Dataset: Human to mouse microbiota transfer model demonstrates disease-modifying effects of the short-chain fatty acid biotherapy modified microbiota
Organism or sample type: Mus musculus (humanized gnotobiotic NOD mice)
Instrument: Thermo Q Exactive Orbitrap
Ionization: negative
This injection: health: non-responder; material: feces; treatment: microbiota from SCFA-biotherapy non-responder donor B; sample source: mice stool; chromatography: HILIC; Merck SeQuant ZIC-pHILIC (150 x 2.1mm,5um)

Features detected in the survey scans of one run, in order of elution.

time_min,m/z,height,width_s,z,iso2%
13.65,167.0130,4.5e5,33,-,-
13.65,258.0230,3.6e5,17,-,-
13.65,305.1009,2.8e5,21,-,-
13.65,470.1490,2.7e5,26,-,-
13.65,360.0504,2.7e5,25,-,-
13.67,301.1043,1.2e6,28,1,-
13.67,238.0831,5.7e5,28,-,-
13.67,405.1505,4.8e5,52,-,-
13.67,507.2443,3.0e5,14,-,-
13.67,375.1597,2.5e5,26,-,-
13.69,209.0453,4.7e5,30,-,-
13.69,245.0928,4.4e5,21,-,-
13.69,107.0488,4.1e5,21,-,-
13.69,445.1936,2.7e5,23,-,-
13.69,174.0560,2.6e5,9,-,-
13.70,355.1134,9.9e5,15,1,-
13.70,154.0181,6.5e5,16,-,-
13.70,363.0912,3.5e5,15,-,-
13.70,377.0945,2.8e5,10,-,-
13.70,236.0150,2.5e5,17,-,-
13.72,303.1197,1.3e6,50,1,-
13.72,272.0890,1.1e6,33,1,-
13.72,212.0564,1.1e6,34,-,-
13.72,189.0475,6.1e5,18,-,-
13.72,358.0554,5.9e5,22,-,-
13.72,186.5746,5.5e5,33,-,-
13.72,167.0588,2.9e5,20,-,-
13.72,349.0890,2.8e5,10,-,-
13.72,324.1302,2.5e5,45,-,-
13.73,374.1566,1.4e6,32,-,-
13.73,250.0449,7.8e5,19,-,-
13.73,333.1310,7.6e5,15,-,-
13.73,182.0569,7.0e5,26,-,-
13.73,160.0614,6.6e5,42,-,-
13.73,266.0280,5.9e5,17,-,-
13.73,406.2190,5.6e5,15,-,-
13.73,152.9862,4.9e5,14,-,-
13.73,123.0692,3.8e5,18,-,-
13.73,215.0325,2.7e5,19,-,-
13.75,196.0237,1.3e6,22,-,-
13.75,222.0195,5.1e5,21,-,-
13.75,359.1442,4.4e5,18,-,-
13.75,227.0558,3.9e5,28,-,-
13.75,173.0088,3.4e5,22,-,-
13.75,219.0873,3.3e5,38,-,-
13.75,122.0572,3.1e5,14,-,-
13.75,337.0716,3.0e5,14,-,-
13.75,122.0848,2.7e5,9,-,-
13.76,285.0607,3.2e5,28,-,-
13.78,258.0613,6.7e5,33,-,-
13.78,339.0930,6.0e5,27,-,-
13.78,679.2279,3.1e5,18,-,-
13.78,122.0814,2.9e5,11,-,-
13.79,203.1035,7.0e5,19,-,-
13.79,456.1730,6.6e5,23,-,-
13.79,327.0875,6.1e5,21,-,-
13.79,373.1354,5.3e5,15,-,-
13.81,206.0666,4.5e5,21,-,-
13.81,373.1613,2.6e5,16,-,-
13.82,191.0195,1.6e6,22,-,-
13.82,264.0626,5.3e5,26,-,-
13.82,197.0123,5.3e5,15,-,-
13.82,312.1204,4.7e5,14,-,-
13.82,146.0822,2.6e5,24,-,-
13.84,306.1385,5.6e5,19,-,-
13.84,292.1045,2.8e5,49,-,-
13.84,385.0441,2.8e5,48,-,-
13.85,239.1147,1.7e6,15,-,-
13.85,218.0779,4.0e5,24,-,-
13.85,288.1077,3.0e5,24,-,-
13.85,206.9968,2.8e5,17,-,-
13.85,251.0966,2.5e5,27,-,-
13.87,263.0601,2.2e6,51,-,-
13.87,94.9805,2.1e6,5,-,-
13.87,296.0767,8.9e5,22,-,-
13.87,186.0519,3.9e5,23,-,-
13.87,516.1004,2.8e5,20,-,-
13.88,335.0917,5.4e5,31,1,-
13.88,289.1044,2.7e5,11,-,-
13.90,360.1411,1.3e6,58,-,-
13.90,419.1666,5.3e5,17,-,-
13.90,292.0904,4.8e5,16,-,-
13.90,343.0603,4.7e5,23,-,-
13.90,371.1575,3.5e5,44,-,-
13.91,274.0810,6.2e5,15,-,-
13.91,176.0444,6.1e5,24,-,-
13.96,250.0931,1.9e6,44,-,-
13.96,299.1361,1.4e6,17,1,-
13.96,271.1130,5.0e5,17,-,-
13.96,350.1578,3.6e5,14,-,-
13.96,199.0611,3.4e5,62,-,-
13.96,272.1728,3.0e5,16,-,-
13.96,432.2091,2.7e5,24,-,-
13.97,224.0675,1.3e6,17,1,-
13.97,284.0386,4.7e5,29,-,-
13.97,126.5298,2.9e5,26,-,-
13.97,230.0126,2.7e5,23,-,-
13.99,341.1332,3.2e5,29,-,-
14.03,237.0613,6.6e5,80,-,-
14.03,223.0247,3.9e5,16,-,-
14.05,394.1243,5.7e5,26,-,-
14.05,190.0509,4.3e5,24,-,-
14.07,244.1664,3.7e5,16,-,-
14.08,176.0563,1.3e6,28,-,-
14.08,391.1350,4.6e5,30,-,-
14.10,275.0886,1.5e6,46,-,-
14.10,202.0355,1.1e6,37,-,-
14.10,181.0716,8.1e5,18,-,-
14.10,210.0774,3.6e5,30,-,-
14.10,285.0283,3.3e5,15,-,-
14.10,199.0247,2.7e5,29,-,-
14.11,333.0281,4.5e5,19,-,-
14.11,217.1191,4.1e5,19,-,-
14.11,425.0539,3.3e5,24,-,-
14.13,222.0985,3.4e5,17,-,-
14.14,472.1585,9.9e5,17,1,-
14.16,283.1049,3.0e5,17,-,-
14.16,404.2033,2.7e5,20,-,-
14.16,547.1870,2.6e5,20,-,-
14.17,335.1459,1.0e6,18,-,-
14.17,295.1295,3.4e5,12,-,-
14.19,288.1208,8.5e5,18,-,-
14.19,261.1092,5.1e5,41,-,-
14.19,202.0831,4.8e5,15,-,-
14.20,231.0983,1.3e6,42,1,-
14.20,209.0664,8.7e5,34,-,-
14.20,281.1254,7.4e5,16,1,-
14.20,203.0561,5.2e5,41,-,-
14.20,306.0912,4.7e5,37,-,-
14.22,248.0773,1.1e6,55,-,-
14.22,164.0115,6.1e5,14,-,-
14.22,311.1226,4.9e5,17,-,-
14.22,158.0455,3.2e5,32,-,-
14.23,401.1203,2.9e5,18,-,-
14.25,229.0021,4.1e5,16,-,-
14.26,207.9919,2.0e6,18,1,5
14.28,96.9696,1.4e6,22,-,-
14.28,329.0301,1.1e6,15,-,-
14.28,509.0928,9.1e5,21,1,-
14.28,245.0429,6.0e5,18,-,-
14.28,314.0865,4.6e5,27,-,-
14.28,286.0914,4.6e5,31,-,-
14.28,336.1412,3.5e5,17,-,-
14.28,341.1472,3.0e5,10,-,-
14.29,316.1150,6.9e5,90,-,-
14.29,344.0054,5.4e5,16,-,-
14.29,295.0918,4.8e5,22,-,-
14.29,329.1033,4.3e5,22,-,-
14.29,428.1664,3.6e5,19,-,-
14.31,320.0442,9.4e5,28,1,-
14.31,269.1139,6.3e5,22,-,-
14.31,387.1517,4.8e5,27,-,-
14.31,157.0141,4.6e5,23,-,-
14.31,220.0614,4.2e5,18,-,-
14.31,417.1149,2.7e5,16,-,-
14.32,487.3050,1.3e6,166,-,-
14.32,489.3023,5.5e5,27,1,-
14.32,415.1703,3.5e5,15,-,-
14.32,274.1283,3.0e5,18,-,-
14.32,392.1935,2.8e5,18,-,-
14.32,385.1362,2.8e5,22,-,-
14.32,399.1517,2.8e5,22,-,-
14.34,289.0698,2.8e5,17,-,-
14.34,267.1348,2.6e5,18,-,-
14.36,98.9667,6.4e5,16,-,-
14.36,174.0518,3.3e5,17,-,-
14.37,256.0937,6.3e5,26,-,-
14.37,314.0550,3.0e5,25,-,-
14.37,253.0931,2.7e5,20,-,-
14.39,131.0460,6.3e5,21,-,-
14.39,321.0947,4.7e5,26,-,-
14.39,370.1352,3.7e5,14,-,-
14.40,170.0457,4.8e5,26,-,-
14.40,357.1422,3.9e5,21,-,-
14.40,414.1261,2.8e5,39,-,-
14.40,365.1068,2.7e5,22,-,-
14.42,230.0667,1.8e6,50,-,-
14.42,144.0665,1.0e6,58,-,-
14.42,314.1005,4.9e5,21,-,-
14.42,277.1404,3.3e5,16,-,-
14.42,250.0387,3.1e5,23,-,-
14.42,215.0672,3.0e5,36,-,-
14.42,381.0820,2.5e5,31,-,-
14.43,231.0619,8.9e5,15,-,-
14.43,182.0569,5.5e5,16,-,-
14.43,275.0762,3.5e5,26,-,-
14.43,470.1433,3.4e5,15,-,-
14.43,932.2908,3.0e5,20,2,-
14.43,347.1456,2.8e5,21,-,-
14.43,416.1683,2.7e5,59,-,-
14.43,464.2145,2.7e5,15,-,-
14.45,406.1479,5.0e5,17,-,-
14.45,201.1242,4.9e5,20,-,-
14.45,460.1680,4.8e5,18,-,-
14.45,138.0671,3.7e5,11,-,-
14.46,206.0568,1.2e6,33,-,-
14.46,430.1574,1.2e6,17,-,-
14.46,173.0454,6.2e5,50,-,-
14.46,194.0322,5.0e5,16,-,-
14.46,187.0247,4.8e5,24,-,-
14.46,254.0782,4.2e5,25,-,-
14.46,291.0838,3.8e5,15,-,-
14.46,327.1164,3.8e5,23,-,-
14.46,174.0769,3.8e5,48,-,-
14.46,485.1498,2.8e5,36,-,-
14.46,87.0086,2.8e5,27,-,-
14.46,233.0777,2.8e5,21,-,-
14.48,216.0510,1.3e6,38,-,-
14.48,166.0226,3.0e5,20,-,-
14.48,156.0665,2.8e5,50,-,-
14.48,515.1739,2.5e5,18,-,-
14.49,341.1088,1.9e6,73,-,-
14.49,311.0989,5.0e5,22,-,-
14.49,247.1296,3.4e5,12,-,-
14.49,167.0348,3.1e5,37,-,-
14.49,288.0713,2.8e5,24,-,-
14.49,434.2240,2.6e5,20,-,-
14.49,232.0935,2.6e5,14,-,-
14.51,94.9805,2.4e6,41,-,-
14.51,255.0508,1.3e6,29,-,-
14.51,249.0968,1.3e6,18,-,-
14.51,261.0723,5.4e5,20,-,-
14.51,163.0728,3.4e5,16,-,-
14.51,216.0359,3.0e5,21,-,-
14.51,373.2085,2.7e5,36,-,-
14.52,217.0287,1.1e6,18,-,-
14.52,215.1146,6.1e5,15,-,-
14.52,123.0613,5.6e5,16,-,-
14.52,226.0832,2.8e5,16,-,-
14.52,457.1554,2.5e5,50,-,-
14.54,176.0441,7.2e5,20,-,-
14.54,374.1662,5.6e5,14,-,-
14.54,298.1151,3.3e5,10,-,-
14.54,209.1041,2.9e5,14,-,-
14.54,396.1452,2.8e5,23,-,-
14.55,89.0242,1.6e6,10,-,-
14.55,146.0257,5.8e5,8,-,-
14.55,471.1601,3.5e5,19,-,-
14.55,342.1119,2.6e5,35,-,-
14.57,266.0879,1.3e6,24,-,-
14.57,278.0880,7.4e5,29,-,-
14.57,286.1057,4.9e5,20,-,-
14.57,225.0613,4.0e5,28,-,-
14.57,429.1509,2.6e5,19,-,-
14.57,237.0415,2.5e5,28,-,-
14.58,205.0714,1.3e6,41,-,-
14.58,121.0293,7.2e5,26,-,-
14.58,444.1372,4.4e5,17,-,-
14.58,408.1483,2.7e5,9,-,-
14.60,164.0715,1.7e6,26,1,-
14.60,239.0771,7.8e5,32,-,-
14.60,242.0520,7.2e5,27,-,-
14.60,300.1200,7.0e5,69,-,-
14.60,447.1733,3.6e5,49,-,-
14.60,392.1156,3.5e5,21,-,-
14.60,420.1330,3.1e5,26,-,-
14.60,334.1257,2.7e5,24,-,-
14.61,311.0555,6.9e5,40,-,-
14.61,196.0283,5.1e5,26,-,-
14.61,210.0400,4.7e5,35,-,-
14.61,227.0229,4.3e5,33,-,-
14.61,259.0125,3.7e5,18,-,-
14.61,367.1049,3.1e5,22,-,-
14.61,297.0826,2.9e5,40,-,-
14.63,331.1260,3.7e5,21,-,-
14.63,215.0228,2.6e5,20,-,-
14.64,314.1354,1.4e6,17,-,-
14.64,270.0612,1.1e6,22,-,-
14.64,260.0770,9.6e5,50,-,-
14.64,285.0284,8.5e5,18,-,-
14.64,164.0644,5.0e5,28,-,-
14.64,291.1560,4.6e5,21,-,-
14.64,267.1097,3.5e5,12,-,-
14.64,206.0666,2.9e5,20,-,-
14.66,417.1621,6.5e5,32,-,-
14.66,303.1194,5.2e5,19,-,-
14.66,194.0388,2.6e5,23,-,-
14.67,132.0665,2.8e5,17,-,-
14.69,90.9712,1.1e6,113,-,-
14.69,446.1773,5.6e5,37,-,-
14.69,223.1087,4.5e5,12,-,-
14.69,343.1251,3.0e5,34,-,-
14.69,317.1350,2.5e5,16,-,-
14.71,173.0565,1.1e6,18,-,-
14.71,501.0950,4.8e5,15,-,-
14.71,394.1725,2.9e5,21,-,-
14.72,200.0563,1.8e6,37,1,-
14.72,432.2094,7.8e5,22,-,-
14.72,244.0822,5.8e5,24,-,-
14.72,145.0504,5.3e5,34,-,-
14.72,264.1086,4.4e5,16,-,-
14.72,277.0560,3.3e5,30,-,-
14.72,161.0564,3.0e5,19,-,-
14.72,298.1041,2.8e5,57,-,-
14.72,155.0349,2.7e5,49,-,-
14.72,366.1050,2.5e5,40,-,-
14.74,273.0610,1.1e6,36,-,-
14.74,222.9914,6.8e5,17,-,-
14.74,153.0554,5.8e5,25,-,-
14.74,271.1289,4.3e5,14,-,-
14.74,344.1461,2.6e5,16,-,-
14.75,315.1305,1.7e6,16,1,-
14.75,243.0619,1.3e6,25,-,-
14.75,299.0408,5.2e5,18,-,-
14.75,202.0831,5.2e5,16,-,-
14.75,279.0176,3.8e5,24,-,-
14.75,345.1418,2.7e5,24,-,-
14.77,316.0689,6.1e5,20,-,-
14.77,293.0331,2.8e5,35,-,-
14.77,258.0609,2.7e5,21,-,-
14.78,349.1610,6.5e5,28,-,-
14.78,259.0819,6.0e5,16,-,-
14.78,313.0971,4.5e5,12,-,-
14.78,299.0792,2.7e5,34,-,-
14.78,375.1085,2.7e5,14,-,-
14.80,241.0354,1.9e6,23,1,-
14.80,269.0888,1.2e6,28,-,-
14.80,251.0778,6.0e5,26,-,-
14.80,179.5667,3.2e5,26,-,-
14.80,181.0139,3.0e5,24,-,-
14.81,290.0702,8.6e5,15,-,-
14.81,391.1352,6.2e5,25,-,-
14.81,271.0571,5.7e5,16,-,-
14.81,184.0614,4.8e5,27,-,-
14.81,309.0831,2.8e5,44,-,-
14.81,361.1383,2.7e5,12,-,-
14.83,326.1095,1.3e6,40,-,-
14.83,300.0843,1.0e6,20,-,-
14.83,397.1466,3.2e5,37,-,-
14.83,418.1581,3.0e5,22,-,-
14.83,256.1300,2.6e5,14,-,-
14.83,388.1463,2.6e5,17,-,-
14.84,234.0616,2.1e6,24,1,-
14.84,146.0616,8.3e5,12,-,-
14.84,335.1458,8.2e5,19,-,-
14.84,319.0664,6.3e5,16,-,-
14.84,312.1198,3.7e5,16,-,-
14.84,188.9862,3.6e5,31,-,-
14.86,215.0559,2.3e6,21,1,-
14.86,202.0032,1.6e6,17,-,-
14.86,304.1027,1.6e6,27,-,-
14.86,246.0613,8.4e5,26,-,-
14.86,222.0438,7.1e5,45,-,-
14.86,348.0915,6.5e5,35,-,-
14.86,300.0490,6.4e5,13,-,-
14.86,208.0201,5.8e5,24,-,-
14.86,228.0512,5.8e5,44,-,-
14.86,257.1251,4.2e5,16,-,-
14.86,92.0473,4.2e5,15,-,-
14.86,487.1690,3.1e5,35,-,-
14.86,251.0559,3.0e5,18,-,-
14.86,211.0823,2.9e5,24,-,-
14.86,222.0770,2.5e5,5,-,-
14.87,152.0595,2.2e6,18,-,-
14.87,232.0459,2.1e6,19,-,-
14.87,265.0828,1.7e6,18,-,-
14.87,186.0265,9.3e5,18,-,-
14.87,243.0178,8.0e5,95,-,-
14.87,244.0457,5.6e5,21,-,-
14.87,415.1813,3.8e5,16,-,-
14.87,204.0875,3.4e5,13,-,-
14.87,528.0976,3.0e5,14,-,-
14.87,474.1800,2.9e5,28,-,-
14.87,430.1213,2.7e5,23,-,-
14.89,150.0228,1.5e6,19,2,-
14.89,147.0431,9.0e5,17,-,-
14.89,272.1249,6.6e5,17,-,-
14.89,416.1188,5.9e5,24,-,-
14.89,219.0508,5.5e5,37,-,-
14.89,337.0621,4.4e5,11,-,-
14.89,185.0566,3.9e5,19,-,-
14.89,307.0520,2.8e5,16,-,-
14.89,308.0437,2.5e5,20,-,-
14.89,368.1194,2.5e5,13,-,-
14.90,146.0363,1.7e6,14,-,-
14.90,301.0528,8.9e5,19,-,-
14.90,297.1453,6.0e5,13,-,-
14.90,245.0777,5.2e5,16,-,-
14.90,331.0462,4.4e5,11,-,-
14.90,219.1752,3.2e5,302,-,-
14.90,526.1007,3.2e5,16,-,-
14.90,446.1844,2.7e5,7,-,-
14.90,278.0339,2.6e5,8,-,-
14.90,187.0360,2.6e5,18,-,-
14.92,303.0716,2.6e6,20,1,-
14.92,224.0674,2.0e6,17,-,-
14.92,340.1252,8.4e5,21,1,-
14.92,276.0724,7.4e5,26,-,-
14.92,280.0926,5.8e5,19,-,-
14.92,263.0405,4.5e5,18,-,-
14.92,250.0578,4.3e5,10,-,-
14.92,280.1047,3.7e5,17,-,-
14.92,329.1349,2.7e5,19,-,-
14.92,279.0720,2.6e5,26,-,-
14.93,290.0876,6.7e5,38,-,-
14.93,435.1136,3.5e5,18,-,-
14.93,291.0717,3.4e5,27,-,-
14.93,418.1922,3.4e5,11,-,-
14.93,209.0451,3.2e5,24,-,-
14.95,131.0348,1.4e6,45,1,-
